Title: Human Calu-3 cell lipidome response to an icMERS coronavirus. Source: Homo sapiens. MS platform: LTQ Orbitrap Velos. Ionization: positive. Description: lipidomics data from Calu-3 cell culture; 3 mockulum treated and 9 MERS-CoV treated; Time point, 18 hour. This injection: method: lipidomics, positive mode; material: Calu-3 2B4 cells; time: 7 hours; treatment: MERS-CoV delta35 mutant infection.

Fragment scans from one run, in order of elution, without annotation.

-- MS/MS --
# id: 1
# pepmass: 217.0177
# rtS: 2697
mass/charge	Rel. Int.
97.106	10
109.083	8
115.003	41
119.160	7
121.129	19
155.124	31
157.063	82
157.842	10
173.033	31
175.088	20
199.247	100

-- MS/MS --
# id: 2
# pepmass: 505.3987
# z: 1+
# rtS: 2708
mass/charge	Rel. Int.
150.999	12
167.094	13
209.254	19
219.085	12
265.168	21
344.403	11
347.416	15
389.362	11
397.424	18
401.263	10
433.438	54
435.086	29
445.455	56
487.428	100
488.100	47
488.858	26
496.513	48
497.351	13

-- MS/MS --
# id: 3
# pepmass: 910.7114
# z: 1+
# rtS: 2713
mass/charge	Rel. Int.
134.842	6
156.085	6
197.965	6
232.222	6
283.019	100
284.021	41
285.022	47
286.025	8
321.401	6
366.709	6
619.905	7
627.525	11
628.526	18
642.930	6
650.511	13
736.888	6
866.286	7
867.718	6

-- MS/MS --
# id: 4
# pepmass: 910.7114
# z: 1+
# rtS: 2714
mass/charge	Rel. Int.
283.079	18
284.207	7
285.150	18
626.646	12
627.589	6
628.779	6
648.652	31
649.555	33
650.605	100
668.778	12
748.778	10
767.672	6
791.627	14
823.540	9
825.855	9
850.294	7
851.450	5
893.107	10

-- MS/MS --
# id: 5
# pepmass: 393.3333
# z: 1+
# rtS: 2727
mass/charge	Rel. Int.
109.027	6
137.135	6
151.087	8
155.045	6
239.209	6
253.197	6
267.226	6
281.154	12
291.299	7
295.287	16
309.242	18
323.346	12
337.294	10
347.425	6
357.381	12
363.364	8
375.322	100
376.336	12

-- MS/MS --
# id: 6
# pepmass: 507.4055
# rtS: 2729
mass/charge	Rel. Int.
224.819	6
233.184	3
252.231	3
309.967	4
325.211	4
328.660	4
389.659	3
417.299	9
419.404	5
433.351	3
445.431	3
447.269	5
448.451	4
461.133	3
471.539	12
489.447	100
490.580	20
499.287	3

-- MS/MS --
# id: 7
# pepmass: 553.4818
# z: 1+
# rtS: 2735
mass/charge	Rel. Int.
409.384	7
427.408	3
463.448	13
481.465	100
535.520	40
536.515	1

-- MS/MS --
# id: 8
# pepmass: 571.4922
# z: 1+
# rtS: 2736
mass/charge	Rel. Int.
155.098	2
272.960	4
290.263	3
309.338	2
355.323	2
429.907	3
431.232	8
432.151	3
469.421	3
481.563	9
512.481	4
513.372	2
514.443	2
515.448	14
553.557	100
554.526	12
555.240	2
563.258	6

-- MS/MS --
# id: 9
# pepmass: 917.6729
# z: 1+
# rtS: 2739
mass/charge	Rel. Int.
469.364	58
470.360	100
471.385	67

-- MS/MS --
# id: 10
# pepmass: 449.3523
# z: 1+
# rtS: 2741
mass/charge	Rel. Int.
83.075	4
85.027	43
86.054	20
99.040	34
100.102	18
141.036	100
142.074	90
143.104	22
148.977	7
150.005	4
287.771	4
289.137	34
290.212	92
291.186	71
307.209	12
308.212	45
309.204	52
431.461	16

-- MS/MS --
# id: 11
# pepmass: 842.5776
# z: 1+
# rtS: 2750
mass/charge	Rel. Int.
184.134	38
262.215	26
462.414	21
518.761	31
641.330	37
657.656	75
701.578	20
708.510	27
723.738	41
724.665	42
741.568	100
779.132	21
782.676	54
783.748	32
784.461	41
807.502	20
823.783	54
824.709	33

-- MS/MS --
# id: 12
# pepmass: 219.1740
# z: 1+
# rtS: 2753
mass/charge	Rel. Int.
71.027	8
88.948	8
97.128	7
119.069	4
121.038	3
133.019	5
161.158	5
163.095	34
175.117	21
176.056	2
177.023	4
201.126	40
203.060	100
204.195	13

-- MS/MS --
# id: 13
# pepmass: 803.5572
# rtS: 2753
mass/charge	Rel. Int.
153.018	2
184.073	100
185.076	6
219.174	100
220.177	77
221.181	15
277.169	2
414.449	2
453.337	2
459.375	2
511.868	3
556.148	3
626.647	2
665.061	2
708.286	3
803.546	6

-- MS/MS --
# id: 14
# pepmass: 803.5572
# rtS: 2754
mass/charge	Rel. Int.
184.098	1
203.081	6
204.108	6
205.173	1
219.151	100
220.144	78
221.111	18
504.381	1
505.336	2
561.459	3
562.463	2
618.421	1
728.949	1
729.754	2
730.620	6
784.825	4
785.910	12
786.644	22

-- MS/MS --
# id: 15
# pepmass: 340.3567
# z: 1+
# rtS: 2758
mass/charge	Rel. Int.
83.097	10
99.978	9
160.008	6
169.142	8
172.187	12
198.196	7
209.180	18
211.093	7
266.247	12
267.236	13
276.233	10
279.988	20
302.280	23
304.343	25
305.273	12
317.293	22
322.377	100
323.134	17

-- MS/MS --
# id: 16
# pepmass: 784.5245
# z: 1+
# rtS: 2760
mass/charge	Rel. Int.
91.054	3
119.085	3
146.982	7
163.111	4
184.073	100
203.142	4
207.999	5
219.174	22
220.178	9
227.202	4
260.165	5
261.167	3
313.274	15
347.183	3
445.231	3
599.501	12
601.514	3
665.467	3

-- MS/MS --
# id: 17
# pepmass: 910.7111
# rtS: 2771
mass/charge	Rel. Int.
283.050	21
345.058	39
351.908	23
474.037	98
627.478	28
648.588	60
650.707	60
691.585	31
692.382	86
693.430	36
723.659	24
748.766	29
791.944	19
823.707	22
825.551	37
826.588	100
851.596	28
892.764	28

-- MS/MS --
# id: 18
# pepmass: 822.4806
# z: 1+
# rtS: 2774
mass/charge	Rel. Int.
184.026	10
386.211	14
459.363	50
460.278	27
483.300	63
484.379	49
604.360	65
623.578	100
633.762	11
721.706	12
724.620	22
734.447	14
762.727	13
763.611	26
766.532	11
778.800	11
786.909	11
804.510	18

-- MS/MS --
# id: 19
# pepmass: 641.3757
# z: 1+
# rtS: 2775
mass/charge	Rel. Int.
142.874	2
195.001	11
311.935	2
371.269	6
383.362	3
397.385	5
410.404	2
453.338	2
469.438	7
480.531	2
491.514	3
517.516	100
540.445	5
578.474	3
583.485	6
588.537	3
623.507	15
624.576	14

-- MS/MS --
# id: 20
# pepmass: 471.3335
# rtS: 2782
mass/charge	Rel. Int.
270.320	15
271.249	8
319.194	4
329.248	56
330.203	100
331.296	30
345.346	6
363.430	8
383.439	6
410.463	8
412.430	5
413.371	8
453.425	43
454.397	10

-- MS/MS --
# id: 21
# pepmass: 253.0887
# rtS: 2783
mass/charge	Rel. Int.
98.096	10
108.926	31
116.968	32
122.931	8
132.962	15
150.956	20
153.099	11
168.984	100
193.002	18
195.037	22
196.169	47
235.166	12

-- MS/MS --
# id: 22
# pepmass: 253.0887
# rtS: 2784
mass/charge	Rel. Int.
111.041	4
123.108	2
127.131	2
147.188	2
150.953	10
153.186	4
176.812	3
178.199	11
181.222	2
189.186	11
193.061	71
195.091	82
196.135	5
210.067	4
211.128	35
217.208	24
235.277	100
236.224	12

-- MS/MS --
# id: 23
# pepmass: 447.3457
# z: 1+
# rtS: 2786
mass/charge	Rel. Int.
83.105	1
85.039	22
99.044	19
141.012	82
148.913	6
166.986	1
289.052	100
307.146	24

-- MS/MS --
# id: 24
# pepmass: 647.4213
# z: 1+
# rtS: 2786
mass/charge	Rel. Int.
479.235	7
535.297	55
591.360	100
647.422	90

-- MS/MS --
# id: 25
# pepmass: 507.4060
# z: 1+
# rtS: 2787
mass/charge	Rel. Int.
109.102	12
196.142	9
213.131	10
225.006	10
243.018	16
271.048	18
303.124	11
390.416	10
403.877	8
411.420	9
488.194	10
489.480	100
490.484	12

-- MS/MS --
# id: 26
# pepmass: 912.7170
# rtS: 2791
mass/charge	Rel. Int.
271.296	4
286.978	79
369.337	5
629.692	4
630.436	9
646.932	5
649.719	9
652.674	22
740.866	4
793.566	100
794.427	7
825.597	5
853.564	11
854.628	5
868.590	5
893.851	5
894.894	7
895.668	10

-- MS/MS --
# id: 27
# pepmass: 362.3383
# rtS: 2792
mass/charge	Rel. Int.
79.990	15
126.992	14
137.949	9
194.110	12
199.105	10
209.154	24
214.000	11
269.283	10
281.308	12
284.177	14
286.348	12
295.262	10
299.176	10
316.364	23
319.082	10
327.150	20
344.416	100
345.276	20

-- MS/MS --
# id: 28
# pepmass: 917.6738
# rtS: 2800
mass/charge	Rel. Int.
287.033	1
469.408	57
470.414	100
471.394	59
472.308	1
832.714	1

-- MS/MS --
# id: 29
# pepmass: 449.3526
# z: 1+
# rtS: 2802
mass/charge	Rel. Int.
83.018	2
85.063	29
99.058	23
100.064	10
101.035	2
140.171	3
141.096	64
142.095	61
143.074	13
149.018	8
150.038	7
150.971	3
289.208	41
290.203	81
291.188	100
307.189	5
308.233	15
309.245	23

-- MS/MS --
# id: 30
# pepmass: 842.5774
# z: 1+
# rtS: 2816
mass/charge	Rel. Int.
262.198	8
393.108	9
463.232	13
487.246	12
513.013	7
531.260	12
625.623	12
643.351	8
657.797	31
699.586	8
724.410	8
741.481	100
760.718	13
782.776	11
783.626	13
784.804	9
811.489	9
824.621	15
